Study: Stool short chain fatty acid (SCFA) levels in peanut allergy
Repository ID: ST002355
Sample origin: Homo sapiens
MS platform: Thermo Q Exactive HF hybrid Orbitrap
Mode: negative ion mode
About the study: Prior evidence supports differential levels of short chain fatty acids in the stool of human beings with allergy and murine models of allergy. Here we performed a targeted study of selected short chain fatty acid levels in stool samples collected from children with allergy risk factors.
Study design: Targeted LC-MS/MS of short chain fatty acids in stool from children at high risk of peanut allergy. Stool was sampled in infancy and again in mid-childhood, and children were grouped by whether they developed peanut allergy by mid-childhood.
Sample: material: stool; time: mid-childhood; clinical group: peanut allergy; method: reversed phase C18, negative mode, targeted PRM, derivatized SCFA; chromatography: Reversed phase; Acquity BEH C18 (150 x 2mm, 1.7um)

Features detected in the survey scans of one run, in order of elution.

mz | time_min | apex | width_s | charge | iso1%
350.9871 | 7.84 | 6.5e3 | 2 | - | -
380.1508 | 7.85 | 2.2e4 | 3 | - | -
219.8620 | 7.85 | 6.7e3 | 5 | - | -
320.8859 | 7.85 | 6.4e3 | 4 | - | -
443.1464 | 7.86 | 1.9e4 | 2 | - | -
351.0882 | 7.86 | 7.3e3 | 3 | - | -
365.8885 | 7.86 | 1.1e4 | 9 | - | -
160.9142 | 7.87 | 1.3e4 | 3 | - | -
373.9048 | 7.87 | 6.8e3 | 11 | - | -
324.9423 | 7.87 | 6.4e3 | 6 | - | -
426.8479 | 7.87 | 7.2e3 | 21 | - | -
316.8745 | 7.87 | 6.5e3 | 7 | - | -
165.8933 | 7.87 | 1.2e4 | 59 | - | -
308.1441 | 7.88 | 1.9e4 | 2 | - | -
182.8991 | 7.88 | 1.5e4 | 65 | - | -
229.1440 | 7.88 | 1.3e4 | 21 | - | -
160.9139 | 7.88 | 1.2e4 | 3 | - | -
286.0790 | 7.88 | 8.3e3 | 3 | - | -
296.1076 | 7.88 | 2.7e4 | 3 | - | -
317.8919 | 7.88 | 1.7e4 | 67 | - | -
339.1267 | 7.88 | 1.5e4 | 10 | - | -
362.1720 | 7.88 | 1.5e4 | 3 | - | -
316.0702 | 7.88 | 1.2e4 | 3 | - | -
307.8900 | 7.88 | 1.0e4 | 63 | - | -
425.1251 | 7.88 | 8.4e3 | 13 | - | -
285.1341 | 7.88 | 6.7e3 | 3 | - | -
227.0531 | 7.88 | 6.7e3 | 5 | - | -
367.1758 | 7.88 | 6.6e3 | 4 | - | -
343.0894 | 7.89 | 2.0e4 | 3 | - | -
313.0979 | 7.89 | 1.8e4 | 2 | - | -
169.8327 | 7.89 | 8.1e3 | 53 | - | -
160.9344 | 7.89 | 6.9e3 | 6 | - | -
298.1293 | 7.89 | 1.6e4 | 11 | - | -
273.0628 | 7.89 | 1.3e4 | 3 | - | -
358.1410 | 7.90 | 1.4e4 | 10 | - | -
328.1303 | 7.90 | 1.4e4 | 9 | - | -
174.9974 | 7.90 | 1.3e4 | 4 | - | -
430.9281 | 7.90 | 6.5e3 | 2 | - | -
293.0890 | 7.91 | 9.2e3 | 3 | - | -
327.1633 | 7.91 | 6.5e3 | 8 | - | -
194.9457 | 7.91 | 6.4e3 | 10 | - | -
203.0554 | 7.91 | 6.3e3 | 3 | - | -
174.9137 | 7.91 | 1.8e4 | 17 | - | -
247.0833 | 7.91 | 1.4e4 | 2 | - | -
395.1143 | 7.91 | 1.1e4 | 10 | - | -
235.8608 | 7.91 | 8.6e3 | 17 | - | -
313.1647 | 7.91 | 8.3e3 | 21 | - | -
366.8746 | 7.92 | 7.8e3 | 30 | - | -
196.9211 | 7.92 | 7.6e3 | 37 | - | -
247.8897 | 7.92 | 6.5e3 | 5 | - | -
187.9409 | 7.92 | 7.8e3 | 7 | - | -
266.9943 | 7.93 | 8.3e3 | 35 | - | -
366.9304 | 7.93 | 6.7e3 | 6 | - | -
321.0660 | 7.93 | 3.0e4 | 3 | - | -
202.1158 | 7.93 | 2.0e4 | 9 | - | -
291.0824 | 7.93 | 1.2e4 | 12 | - | -
210.9493 | 7.93 | 7.2e3 | 5 | - | -
355.1219 | 7.93 | 6.9e3 | 15 | - | -
424.9113 | 7.93 | 6.8e3 | 8 | - | -
398.8863 | 7.94 | 7.0e3 | 9 | - | -
308.8897 | 7.94 | 1.4e4 | 4 | - | -
185.9152 | 7.94 | 9.5e3 | 41 | - | -
160.9142 | 7.95 | 1.4e4 | 8 | - | -
328.9472 | 7.95 | 1.1e4 | 4 | - | -
349.0787 | 7.95 | 8.9e3 | 3 | - | -
252.0121 | 7.95 | 7.4e3 | 2 | - | -
386.8620 | 7.95 | 7.4e3 | 11 | - | -
237.9444 | 7.95 | 1.5e4 | 3 | - | -
159.1015 | 7.95 | 1.5e4 | 13 | - | -
310.8869 | 7.95 | 1.3e4 | 3 | - | -
223.0911 | 7.95 | 1.2e4 | 3 | - | -
332.0886 | 7.95 | 1.1e4 | 4 | - | -
201.0760 | 7.95 | 8.5e3 | 11 | - | -
225.9151 | 7.95 | 7.2e3 | 14 | - | -
184.0241 | 7.96 | 2.7e4 | 3 | - | -
266.9474 | 7.96 | 2.7e4 | 4 | - | -
341.1060 | 7.96 | 1.7e4 | 13 | - | -
261.8506 | 7.96 | 1.2e4 | 37 | - | -
256.9184 | 7.96 | 9.3e3 | 3 | - | -
235.9893 | 7.96 | 7.9e3 | 7 | - | -
237.9555 | 7.96 | 6.3e3 | 4 | - | -
393.1716 | 7.96 | 1.5e4 | 12 | - | -
325.1655 | 7.96 | 1.4e4 | 5 | - | -
201.0145 | 7.96 | 1.3e4 | 4 | - | -
318.8746 | 7.96 | 1.1e4 | 65 | - | -
325.1112 | 7.97 | 1.9e4 | 13 | - | -
220.0721 | 7.97 | 1.6e4 | 3 | - | -
309.1527 | 7.97 | 8.0e3 | 23 | - | -
190.8875 | 7.97 | 6.6e3 | 8 | - | -
430.9281 | 7.97 | 7.2e3 | 5 | - | -
411.1094 | 7.97 | 6.5e3 | 5 | - | -
432.8649 | 7.98 | 7.9e3 | 8 | - | -
285.1341 | 7.98 | 6.7e3 | 3 | - | -
207.9179 | 7.98 | 6.4e3 | 2 | - | -
312.8847 | 7.98 | 7.7e3 | 21 | - | -
185.0809 | 7.99 | 2.1e4 | 8 | - | -
380.1508 | 7.99 | 2.2e4 | 2 | - | -
443.1464 | 7.99 | 1.9e4 | 2 | - | -
197.9223 | 7.99 | 7.3e3 | 4 | - | -
469.9125 | 8.00 | 1.2e4 | 25 | - | -
323.0783 | 8.00 | 1.1e4 | 2 | - | -
297.1163 | 8.00 | 8.9e3 | 3 | - | -
234.1575 | 8.00 | 6.7e3 | 6 | - | -
356.1617 | 8.00 | 6.5e3 | 3 | - | -
299.0955 | 8.01 | 2.7e4 | 9 | - | -
248.0672 | 8.01 | 2.3e4 | 3 | - | -
245.1389 | 8.01 | 1.3e4 | 4 | - | -
339.1995 | 8.01 | 1.2e4 | 8 | - | -
399.9195 | 8.01 | 9.3e3 | 64 | - | -
196.9210 | 8.01 | 7.4e3 | 2 | - | -
160.9344 | 8.01 | 7.1e3 | 3 | - | -
313.8802 | 8.01 | 6.4e3 | 4 | - | -
229.1317 | 8.01 | 2.3e4 | 2 | - | -
246.8860 | 8.01 | 2.0e4 | 47 | - | -
330.8988 | 8.01 | 1.5e4 | 67 | - | -
201.9053 | 8.01 | 1.4e4 | 55 | - | -
365.8885 | 8.01 | 9.8e3 | 7 | - | -
337.8887 | 8.01 | 7.0e3 | 34 | - | -
444.1272 | 8.01 | 6.6e3 | 1 | - | -
429.8591 | 8.02 | 1.5e4 | 4 | - | -
299.1490 | 8.02 | 1.1e4 | 24 | - | -
229.0711 | 8.02 | 1.0e4 | 7 | - | -
203.0554 | 8.02 | 7.7e3 | 3 | - | -
236.8868 | 8.02 | 7.3e3 | 3 | - | -
341.1788 | 8.03 | 1.2e4 | 20 | - | -
300.0986 | 8.03 | 1.2e4 | 3 | - | -
376.1510 | 8.03 | 8.6e3 | 2 | - | -
264.1023 | 8.03 | 8.6e3 | 1 | - | -
197.0810 | 8.03 | 7.1e3 | 9 | - | -
210.9364 | 8.04 | 1.8e4 | 2 | - | -
395.9081 | 8.05 | 2.5e4 | 175 | - | -
263.1568 | 8.05 | 2.2e4 | 3 | - | -
199.8984 | 8.05 | 2.2e4 | 2 | - | -
182.9764 | 8.05 | 2.1e4 | 7 | - | -
181.0153 | 8.05 | 1.4e4 | 5 | - | -
209.1115 | 8.06 | 2.9e4 | 5 | - | -
174.9137 | 8.06 | 2.8e4 | 5 | - | -
199.0968 | 8.06 | 2.4e4 | 3 | - | -
246.9360 | 8.06 | 2.3e4 | 7 | - | -
304.1425 | 8.06 | 1.9e4 | 4 | - | -
379.1557 | 8.06 | 1.6e4 | 14 | - | -
427.8579 | 8.06 | 1.5e4 | 5 | - | -
288.9362 | 8.07 | 2.7e4 | 4 | - | -
301.1228 | 8.07 | 2.5e4 | 4 | - | -
317.9508 | 8.07 | 2.4e4 | 4 | - | -
344.1615 | 8.07 | 2.3e4 | 14 | - | -
371.1530 | 8.07 | 1.7e4 | 7 | - | -
427.9876 | 8.08 | 3.0e4 | 4 | - | -
361.9975 | 8.08 | 2.9e4 | 3 | - | -
323.9089 | 8.08 | 2.2e4 | 142 | - | -
199.9387 | 8.08 | 1.5e4 | 2 | - | -
307.0310 | 8.08 | 2.9e4 | 5 | - | -
265.0850 | 8.08 | 2.6e4 | 3 | - | -
273.1343 | 8.08 | 2.4e4 | 2 | - | -
349.9369 | 8.08 | 2.3e4 | 5 | - | -
187.9335 | 8.08 | 1.9e4 | 5 | - | -
168.0291 | 8.08 | 1.6e4 | 9 | - | -
305.0330 | 8.09 | 2.9e4 | 5 | - | -
395.0193 | 8.09 | 1.7e4 | 1 | - | -
312.0989 | 8.09 | 1.6e4 | 3 | - | -
241.8820 | 8.10 | 1.4e4 | 3 | - | -
280.0934 | 8.10 | 2.3e4 | 2 | - | -
299.1487 | 8.10 | 1.8e4 | 4 | - | -
324.8819 | 8.10 | 1.4e4 | 3 | - | -
181.0158 | 8.10 | 1.4e4 | 4 | - | -
325.9059 | 8.10 | 1.3e4 | 3 | - | -
358.1771 | 8.10 | 1.3e4 | 3 | - | -
265.8894 | 8.11 | 1.7e4 | 3 | - | -
341.1060 | 8.11 | 1.4e4 | 3 | - | -
314.8735 | 8.11 | 1.2e4 | 4 | - | -
267.8475 | 8.11 | 1.2e4 | 3 | - | -
190.9463 | 8.11 | 9.4e3 | 2 | - | -
208.9320 | 8.11 | 1.6e4 | 18 | - | -
301.9178 | 8.11 | 1.4e4 | 3 | - | -
297.1161 | 8.11 | 1.2e4 | 2 | - | -
307.8901 | 8.11 | 1.2e4 | 3 | - | -
242.8738 | 8.11 | 1.1e4 | 2 | - | -
188.9321 | 8.11 | 7.7e3 | 2 | - | -
154.8973 | 8.12 | 2.5e4 | 5 | - | -
230.8992 | 8.12 | 2.0e4 | 4 | - | -
248.0672 | 8.12 | 1.3e4 | 2 | - | -
257.1390 | 8.12 | 1.2e4 | 2 | - | -
293.8844 | 8.12 | 1.5e4 | 3 | - | -
218.9816 | 8.12 | 1.4e4 | 3 | - | -
245.1600 | 8.12 | 1.3e4 | 3 | - | -
214.1067 | 8.12 | 1.0e4 | 3 | - | -
224.9124 | 8.12 | 9.0e3 | 2 | - | -
377.8663 | 8.12 | 7.9e3 | 3 | - | -
255.9214 | 8.12 | 2.6e4 | 6 | - | -
241.8913 | 8.12 | 2.6e4 | 4 | - | -
209.8329 | 8.12 | 1.6e4 | 2 | - | -
211.0969 | 8.12 | 1.5e4 | 5 | - | -
358.8603 | 8.12 | 1.3e4 | 3 | - | -
297.9003 | 8.12 | 1.3e4 | 3 | - | -
202.9856 | 8.12 | 1.1e4 | 2 | - | -
218.9695 | 8.12 | 6.4e3 | 2 | - | -
163.8962 | 8.13 | 2.7e4 | 2 | - | -
216.9364 | 8.13 | 2.3e4 | 5 | - | -
257.9186 | 8.13 | 1.8e4 | 5 | - | -
316.9057 | 8.13 | 1.1e4 | 3 | - | -
420.8408 | 8.13 | 1.1e4 | 3 | - | -
178.8143 | 8.13 | 1.0e4 | 2 | - | -
329.1424 | 8.13 | 1.7e4 | 5 | - | -
284.9241 | 8.13 | 1.4e4 | 3 | - | -
247.9230 | 8.13 | 1.4e4 | 2 | - | -
309.8791 | 8.13 | 1.3e4 | 3 | - | -
224.9210 | 8.13 | 1.2e4 | 3 | - | -
292.1277 | 8.13 | 1.1e4 | 2 | - | -
257.1027 | 8.13 | 1.0e4 | 3 | - | -
176.8831 | 8.13 | 1.0e4 | 2 | - | -
294.9846 | 8.13 | 1.0e4 | 3 | - | -
325.9006 | 8.13 | 9.8e3 | 3 | - | -
235.9902 | 8.13 | 9.2e3 | 2 | - | -
392.8693 | 8.13 | 9.2e3 | 2 | - | -
261.8919 | 8.13 | 7.2e3 | 2 | - | -
185.0422 | 8.13 | 7.2e3 | 2 | - | -
228.1250 | 8.14 | 1.2e4 | 2 | - | -
291.8832 | 8.14 | 1.0e4 | 3 | - | -
273.9180 | 8.14 | 9.9e3 | 2 | - | -
168.9191 | 8.14 | 9.7e3 | 3 | - | -
317.0557 | 8.14 | 2.3e4 | 3 | - | -
265.8505 | 8.14 | 1.4e4 | 4 | - | -
298.8869 | 8.14 | 1.4e4 | 5 | - | -
330.8987 | 8.14 | 1.3e4 | 3 | - | -
215.9258 | 8.14 | 1.2e4 | 3 | - | -
227.0373 | 8.14 | 1.2e4 | 3 | - | -
389.8914 | 8.14 | 9.8e3 | 3 | - | -
292.9084 | 8.14 | 9.4e3 | 2 | - | -
288.1907 | 8.14 | 8.2e3 | 1 | - | -
437.8481 | 8.14 | 8.0e3 | 2 | - | -
427.8579 | 8.15 | 1.4e4 | 4 | - | -
339.9082 | 8.15 | 1.1e4 | 3 | - | -
218.9340 | 8.15 | 9.3e3 | 2 | - | -
170.9843 | 8.15 | 8.6e3 | 1 | - | -
292.0338 | 8.15 | 1.5e4 | 2 | - | -
259.1182 | 8.15 | 1.2e4 | 3 | - | -
210.0399 | 8.15 | 8.1e3 | 2 | - | -
159.9808 | 8.15 | 6.9e3 | 2 | - | -
265.1085 | 8.16 | 2.6e4 | 3 | - | -
176.9511 | 8.16 | 2.3e4 | 15 | - | -
174.9138 | 8.16 | 2.3e4 | 6 | - | -
325.0032 | 8.16 | 1.7e4 | 3 | - | -
156.8943 | 8.16 | 1.6e4 | 8 | - | -
444.1271 | 8.16 | 1.4e4 | 1 | - | -
244.9471 | 8.16 | 1.4e4 | 3 | - | -
174.9973 | 8.16 | 1.3e4 | 2 | - | -
290.9027 | 8.16 | 1.3e4 | 4 | - | -
216.8982 | 8.16 | 1.2e4 | 4 | - | -
199.0579 | 8.16 | 2.0e4 | 2 | - | -
370.8864 | 8.17 | 2.9e4 | 145 | - | -
246.8860 | 8.17 | 2.3e4 | 4 | - | -
180.8986 | 8.17 | 2.2e4 | 4 | - | -
396.8906 | 8.17 | 2.1e4 | 7 | - | -
436.0212 | 8.17 | 2.0e4 | 5 | - | -
228.9626 | 8.17 | 1.9e4 | 2 | - | -
196.9429 | 8.17 | 1.6e4 | 1 | - | -
339.0871 | 8.17 | 2.9e4 | 5 | - | -
199.9355 | 8.17 | 2.7e4 | 53 | - | -
395.0194 | 8.17 | 2.7e4 | 4 | - | -
263.0043 | 8.17 | 2.5e4 | 4 | - | -
246.9645 | 8.17 | 2.1e4 | 1 | - | -
229.1075 | 8.17 | 2.0e4 | 3 | - | -
196.9461 | 8.17 | 1.8e4 | 2 | - | -
329.0274 | 8.17 | 2.8e4 | 4 | - | -
361.9977 | 8.17 | 2.6e4 | 4 | - | -
174.9959 | 8.17 | 2.3e4 | 20 | - | -
318.9994 | 8.17 | 2.2e4 | 4 | - | -
463.8955 | 8.17 | 1.8e4 | 9 | - | -
175.9677 | 8.17 | 1.7e4 | 4 | - | -
469.9126 | 8.17 | 1.5e4 | 5 | - | -
342.9471 | 8.17 | 1.1e4 | 5 | - | -
294.9144 | 8.18 | 2.9e4 | 7 | - | -
401.9251 | 8.18 | 2.6e4 | 17 | - | -
257.9133 | 8.18 | 2.5e4 | 66 | - | -
301.1227 | 8.18 | 2.4e4 | 4 | - | -
263.1555 | 8.18 | 2.4e4 | 4 | - | -
341.1542 | 8.18 | 2.3e4 | 4 | - | -
357.1857 | 8.18 | 1.9e4 | 3 | - | -
325.0318 | 8.18 | 1.9e4 | 4 | - | -
305.0330 | 8.19 | 2.6e4 | 6 | - | -
209.1114 | 8.19 | 2.6e4 | 4 | - | -
307.0309 | 8.19 | 2.5e4 | 4 | - | -
172.0969 | 8.19 | 2.3e4 | 4 | - | -
213.0222 | 8.19 | 2.2e4 | 5 | - | -
160.9142 | 8.19 | 1.9e4 | 6 | - | -
401.0269 | 8.19 | 2.7e4 | 4 | - | -
208.0719 | 8.19 | 1.8e4 | 10 | - | -
286.0870 | 8.21 | 2.6e4 | 3 | - | -
180.8987 | 8.21 | 1.8e4 | 14 | - | -
228.9628 | 8.21 | 2.1e4 | 6 | - | -
252.9963 | 8.21 | 1.9e4 | 58 | - | -
434.9977 | 8.22 | 2.7e4 | 3 | - | -
367.0103 | 8.22 | 1.9e4 | 3 | - | -
320.0647 | 8.22 | 1.8e4 | 3 | - | -
384.8840 | 8.22 | 1.8e4 | 2 | - | -
317.8919 | 8.22 | 1.6e4 | 28 | - | -
320.9764 | 8.22 | 1.4e4 | 3 | - | -
255.9215 | 8.22 | 2.5e4 | 61 | - | -
318.9784 | 8.22 | 2.1e4 | 4 | - | -
227.0377 | 8.22 | 1.3e4 | 45 | - | -
181.9366 | 8.22 | 1.2e4 | 7 | - | -
165.0546 | 8.22 | 1.2e4 | 60 | - | -
464.8781 | 8.22 | 1.2e4 | 2 | - | -
325.1111 | 8.22 | 1.1e4 | 4 | - | -
336.0809 | 8.23 | 1.7e4 | 2 | - | -
391.8962 | 8.23 | 1.5e4 | 1 | - | -
253.9547 | 8.23 | 1.2e4 | 60 | - | -
282.9493 | 8.23 | 9.3e3 | 2 | - | -
366.0857 | 8.23 | 3.1e4 | 3 | - | -
370.8863 | 8.23 | 2.0e4 | 64 | - | -
494.1193 | 8.23 | 1.6e4 | 2 | - | -
357.0838 | 8.23 | 1.2e4 | 2 | - | -
322.9040 | 8.23 | 1.1e4 | 19 | - | -
228.9596 | 8.23 | 9.2e3 | 48 | - | -
342.9472 | 8.23 | 9.0e3 | 60 | - | -
257.9186 | 8.24 | 2.2e4 | 61 | - | -
321.9035 | 8.24 | 1.4e4 | 16 | - | -
180.9294 | 8.24 | 1.1e4 | 7 | - | -
328.8941 | 8.24 | 1.1e4 | 2 | - | -
181.0156 | 8.24 | 1.1e4 | 5 | - | -
249.9342 | 8.24 | 9.6e3 | 56 | - | -
159.9807 | 8.24 | 8.5e3 | 6 | - | -
212.0194 | 8.24 | 7.9e3 | 25 | - | -
187.1330 | 8.24 | 7.0e3 | 3 | - | -
230.8994 | 8.24 | 2.2e4 | 63 | - | -
199.8988 | 8.24 | 1.8e4 | 12 | - | -
229.1076 | 8.24 | 1.5e4 | 60 | - | -
209.0118 | 8.24 | 9.7e3 | 10 | - | -
199.9388 | 8.24 | 9.3e3 | 27 | - | -
171.1017 | 8.24 | 8.7e3 | 47 | - | -
355.1946 | 8.24 | 7.8e3 | 3 | - | -
186.9383 | 8.24 | 6.5e3 | 4 | - | -
222.8853 | 8.25 | 1.7e4 | 60 | - | -
150.9457 | 8.25 | 1.2e4 | 61 | - | -
234.1574 | 8.25 | 7.2e3 | 2 | - | -
175.0601 | 8.25 | 7.1e3 | 4 | - | -
237.8971 | 8.25 | 6.4e3 | 3 | - | -
241.1077 | 8.25 | 7.1e3 | 12 | - | -
160.8409 | 8.26 | 8.3e3 | 26 | - | -
239.9345 | 8.26 | 6.7e3 | 4 | - | -
299.1319 | 8.26 | 1.7e4 | 6 | - | -
322.1597 | 8.26 | 9.4e3 | 3 | - | -
430.9280 | 8.26 | 7.0e3 | 7 | - | -
187.9409 | 8.26 | 7.0e3 | 5 | - | -
198.9218 | 8.26 | 6.5e3 | 4 | - | -
174.9141 | 8.27 | 1.7e4 | 5 | - | -
229.1439 | 8.27 | 1.0e4 | 13 | - | -
445.1111 | 8.27 | 9.1e3 | 2 | - | -
310.1598 | 8.27 | 7.0e3 | 3 | - | -
187.0603 | 8.27 | 6.9e3 | 10 | - | -
366.1433 | 8.27 | 6.7e3 | 4 | - | -
167.8356 | 8.27 | 9.3e3 | 23 | - | -
218.9697 | 8.27 | 8.3e3 | 28 | - | -
169.0496 | 8.27 | 6.9e3 | 5 | - | -
181.9462 | 8.28 | 2.2e4 | 56 | - | -
233.9464 | 8.28 | 7.3e3 | 15 | - | -
296.1476 | 8.28 | 6.4e3 | 3 | - | -
297.1163 | 8.29 | 2.8e4 | 5 | - | -
162.8924 | 8.29 | 8.1e3 | 57 | - | -
154.9894 | 8.29 | 7.2e3 | 8 | - | -
362.8742 | 8.29 | 1.1e4 | 31 | - | -
391.0444 | 8.30 | 1.3e4 | 9 | - | -
160.9142 | 8.30 | 1.3e4 | 3 | - | -
187.8727 | 8.30 | 9.7e3 | 15 | - | -
177.9046 | 8.30 | 7.1e3 | 2 | - | -
213.1125 | 8.30 | 6.7e3 | 7 | - | -
388.0897 | 8.30 | 2.9e4 | 3 | - | -
383.0527 | 8.30 | 1.8e4 | 3 | - | -
257.0651 | 8.30 | 1.7e4 | 9 | - | -
423.0710 | 8.30 | 6.5e3 | 2 | - | -
215.0092 | 8.31 | 2.2e4 | 5 | - | -
455.0521 | 8.31 | 1.2e4 | 3 | - | -
299.0261 | 8.31 | 9.3e3 | 2 | - | -
385.0498 | 8.31 | 7.9e3 | 2 | - | -
189.8698 | 8.31 | 6.8e3 | 4 | - | -
461.0690 | 8.31 | 2.7e4 | 3 | - | -
326.0912 | 8.31 | 1.7e4 | 3 | - | -
451.0400 | 8.31 | 9.1e3 | 2 | - | -
392.8694 | 8.31 | 8.7e3 | 53 | - | -
335.0932 | 8.31 | 8.6e3 | 3 | - | -
225.0474 | 8.31 | 7.8e3 | 10 | - | -
422.9926 | 8.31 | 7.7e3 | 3 | - | -
183.9136 | 8.31 | 7.0e3 | 8 | - | -
415.0636 | 8.31 | 6.9e3 | 2 | - | -
373.9048 | 8.31 | 6.6e3 | 7 | - | -
313.0281 | 8.31 | 8.7e3 | 9 | - | -
371.1168 | 8.31 | 7.3e3 | 14 | - | -
280.0936 | 8.32 | 2.0e4 | 4 | - | -
432.8649 | 8.32 | 8.5e3 | 54 | - | -
154.9950 | 8.32 | 8.3e3 | 40 | - | -
162.8380 | 8.32 | 7.7e3 | 23 | - | -
352.9118 | 8.32 | 7.4e3 | 8 | - | -
426.8479 | 8.32 | 6.8e3 | 9 | - | -
174.9961 | 8.32 | 1.8e4 | 6 | - | -
307.1410 | 8.32 | 9.8e3 | 3 | - | -
459.8839 | 8.32 | 8.4e3 | 9 | - | -
359.1336 | 8.32 | 7.0e3 | 16 | - | -
315.1236 | 8.33 | 7.5e3 | 10 | - | -
151.0389 | 8.33 | 6.8e3 | 7 | - | -
263.8891 | 8.33 | 6.8e3 | 14 | - | -
